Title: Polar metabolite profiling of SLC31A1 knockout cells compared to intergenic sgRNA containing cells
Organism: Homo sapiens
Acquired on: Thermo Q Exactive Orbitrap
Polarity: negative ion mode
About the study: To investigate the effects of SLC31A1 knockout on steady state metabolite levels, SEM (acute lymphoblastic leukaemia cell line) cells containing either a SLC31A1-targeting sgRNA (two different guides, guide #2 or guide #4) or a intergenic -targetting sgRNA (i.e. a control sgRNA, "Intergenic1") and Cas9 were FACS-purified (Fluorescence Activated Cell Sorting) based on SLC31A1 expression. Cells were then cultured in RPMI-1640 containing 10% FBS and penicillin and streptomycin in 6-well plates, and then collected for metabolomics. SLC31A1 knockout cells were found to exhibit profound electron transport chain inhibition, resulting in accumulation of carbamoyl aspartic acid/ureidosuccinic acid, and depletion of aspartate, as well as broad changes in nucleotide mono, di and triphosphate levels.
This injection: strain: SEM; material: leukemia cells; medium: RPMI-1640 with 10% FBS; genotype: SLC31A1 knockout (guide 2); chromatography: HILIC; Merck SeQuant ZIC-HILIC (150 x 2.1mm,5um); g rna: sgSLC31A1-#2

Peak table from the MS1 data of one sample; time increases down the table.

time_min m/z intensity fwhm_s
10.79 376.021 5.2e5 10
10.79 333.059 4.9e5 9
10.79 187.025 4.2e5 12
10.79 276.929 3.7e5 24
10.79 153.991 3.0e5 55
10.79 365.017 2.6e5 8
10.79 78.959 2.4e5 7
10.79 409.099 1.6e5 12
10.79 144.030 1.1e5 12
10.81 316.937 2.6e5 20
10.81 350.042 2.6e5 16
10.81 418.043 1.1e5 8
10.83 394.031 5.5e5 15
10.83 175.025 4.6e5 10
10.83 288.917 3.5e5 96
10.83 208.993 2.4e5 23
10.83 436.933 1.7e5 19
10.83 146.975 1.3e5 24
10.83 337.041 1.2e5 22
10.83 224.978 1.1e5 13
10.85 376.998 7.7e5 10
10.85 280.978 6.4e5 20
10.85 131.015 2.1e5 7
10.85 127.001 1.9e5 15
10.85 414.953 1.2e5 9
10.85 376.985 1.2e5 8
10.85 274.981 1.1e5 10
10.87 347.002 1.4e6 9
10.87 290.020 3.9e5 14
10.87 218.035 3.6e5 12
10.87 430.959 3.2e5 9
10.87 150.980 2.2e5 8
10.87 279.981 2.0e5 10
10.87 203.000 1.7e5 19
10.87 131.035 1.7e5 17
10.87 403.032 1.6e5 16
10.87 357.959 1.5e5 12
10.87 248.041 1.3e5 20
10.87 392.972 1.2e5 8
10.87 437.037 1.2e5 12
10.89 247.026 1.4e6 12
10.89 474.948 8.5e5 10
10.89 352.982 6.7e5 10
10.89 246.030 3.6e5 10
10.89 71.014 3.5e5 12
10.89 78.959 3.5e5 5
10.89 125.024 2.8e5 14
10.89 141.019 2.5e5 19
10.89 324.987 1.7e5 15
10.89 564.964 1.6e5 12
10.89 556.973 1.5e5 6
10.89 142.944 1.5e5 10
10.89 171.103 1.4e5 75
10.89 559.025 1.3e5 6
10.89 90.752 1.3e5 10
10.89 706.975 1.2e5 14
10.89 352.041 1.1e5 44
10.91 275.021 8.4e5 8
10.91 364.057 4.6e5 10
10.91 105.022 4.3e5 15
10.91 358.955 4.3e5 21
10.91 104.991 3.0e5 10
10.91 105.049 2.4e5 7
10.91 274.025 2.3e5 8
10.91 360.944 1.9e5 16
10.91 362.821 1.5e5 7
10.91 153.001 1.3e5 10
10.91 87.045 1.3e5 118
10.91 101.004 1.2e5 12
10.91 105.013 1.2e5 15
10.91 370.948 1.1e5 13
10.93 161.046 1.2e6 12
10.93 96.969 8.4e5 30
10.93 308.991 2.0e5 7
10.93 333.027 1.9e5 9
10.93 293.068 1.3e5 8
10.95 349.022 1.3e6 23
10.95 348.026 3.7e5 21
10.95 133.010 2.3e5 5
10.95 133.055 2.1e5 10
10.95 708.025 1.6e5 7
10.95 236.988 1.3e5 14
10.95 199.978 1.0e5 10
10.95 377.073 9.5e4 27
10.97 270.025 2.6e5 12
10.97 445.054 1.7e5 10
10.97 305.032 1.5e5 9
10.97 264.474 1.3e5 14
10.97 445.041 1.2e5 8
10.97 279.072 1.2e5 17
10.97 625.950 1.2e5 14
10.97 249.025 1.1e5 43
10.97 583.966 9.7e4 10
10.99 140.983 1.6e5 14
10.99 443.030 1.2e5 10
10.99 721.953 9.5e4 9
11.01 170.994 1.4e6 10
11.01 259.046 1.3e6 10
11.01 263.475 1.0e6 13
11.01 99.009 5.7e5 15
